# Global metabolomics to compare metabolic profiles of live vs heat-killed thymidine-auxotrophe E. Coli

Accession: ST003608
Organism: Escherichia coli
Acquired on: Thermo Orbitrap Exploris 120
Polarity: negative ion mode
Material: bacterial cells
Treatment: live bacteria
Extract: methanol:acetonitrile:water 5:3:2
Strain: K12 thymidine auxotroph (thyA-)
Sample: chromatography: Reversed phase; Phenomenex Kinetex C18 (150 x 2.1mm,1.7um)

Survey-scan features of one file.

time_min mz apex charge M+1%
1.56 116.929 1.2e6 - -
1.56 80.917 1.0e6 - -
1.59 80.917 1.1e6 - -
1.62 145.963 1.8e6 - -
1.62 80.917 1.1e6 - -
1.65 202.079 1.7e6 - -
1.66 80.917 1.1e6 - -
1.69 145.963 1.8e6 - -
1.70 202.079 1.6e6 - -
1.71 145.963 1.8e6 - -
1.75 168.989 1.2e6 1 3
1.75 215.129 1.1e6 1 14
1.77 116.929 3.4e6 - -
1.78 239.078 2.3e7 - -
1.79 116.929 4.1e6 - -
1.79 134.895 9.6e5 - -
1.80 207.106 1.5e6 - -
1.80 248.080 3.8e6 2 27
1.81 275.054 1.2e7 - -
1.81 299.044 3.9e6 1 6
1.81 286.083 1.8e6 - -
1.81 353.032 1.3e6 - -
1.81 239.078 3.4e7 1 8
1.81 285.083 2.2e7 1 7
1.81 277.051 4.8e6 1 7
1.81 240.077 3.5e6 1 12
1.81 251.096 1.2e6 1 13
1.81 221.067 1.0e6 - -
1.81 228.161 8.0e5 1 18
1.81 187.134 8.0e5 1 11
1.83 145.963 2.2e6 - -
1.83 339.003 9.3e5 1 20
1.83 276.058 8.9e5 1 11
1.83 443.142 1.2e6 1 19
1.83 276.054 1.1e6 1 9
1.83 112.986 8.7e5 - -
1.84 299.099 7.6e6 - -
1.84 207.106 2.8e6 - -
1.85 242.176 1.4e7 1 15
1.85 134.895 1.4e6 - -
1.86 207.106 3.1e6 1 9
1.87 283.104 1.5e6 - -
1.87 345.050 1.1e6 - -
1.87 116.929 5.8e6 - -
1.88 207.106 3.0e6 1 10
1.88 237.098 1.6e6 - -
1.88 243.160 2.4e6 1 13
1.89 221.121 9.2e6 1 11
1.92 221.121 9.2e6 - -
1.92 78.919 1.3e6 - -
1.92 134.895 2.2e6 - -
1.92 277.184 2.2e6 1 15
1.92 215.165 1.2e6 1 12
1.93 213.150 3.7e6 1 15
1.94 211.127 1.1e6 1 15
1.94 265.148 1.1e7 1 13
1.94 297.153 1.1e7 1 15
1.95 116.929 6.5e6 - -
1.96 293.176 6.4e6 1 18
1.96 291.200 1.6e6 1 17
1.97 136.892 1.6e6 - -
1.97 311.169 2.7e7 1 17
1.97 369.127 8.5e5 1 22
1.98 309.174 3.1e6 1 18
1.99 277.145 1.0e6 1 17
2.00 353.200 3.0e6 1 17
2.00 325.184 2.3e7 1 19
2.00 421.227 2.1e6 1 23
2.00 143.108 1.2e6 1 12
2.01 365.088 3.2e6 1 13
2.01 145.963 2.3e6 - -
2.01 293.179 1.9e6 1 14
2.01 80.917 1.4e6 - -
2.01 383.143 8.2e5 - -
2.01 351.073 3.2e6 1 13
2.01 341.044 1.1e6 1 13
2.01 397.227 1.0e6 1 25
2.03 339.200 1.2e7 1 21
2.03 239.060 2.8e6 1 4
2.03 223.028 1.0e6 - -
2.04 337.206 1.0e6 1 19
2.05 473.283 9.6e5 1 30
2.05 243.197 1.0e6 1 23
2.06 239.129 1.4e6 1 12
2.06 417.211 8.7e5 1 19
2.06 136.892 2.6e6 - -
2.08 145.963 2.6e6 - -
2.08 357.123 1.5e6 - -
2.08 92.928 1.1e6 - -
2.08 429.180 1.4e6 1 25
2.09 134.895 1.6e7 - -
2.09 136.892 4.7e6 - -
2.09 135.895 1.9e6 - -
2.09 132.900 9.7e5 - -
2.09 383.175 9.2e5 - -
2.10 157.123 1.1e7 1 11
2.10 487.419 3.1e6 1 31
2.10 463.328 8.5e5 1 29
2.10 450.263 1.4e6 - -
2.10 420.153 1.2e6 - -
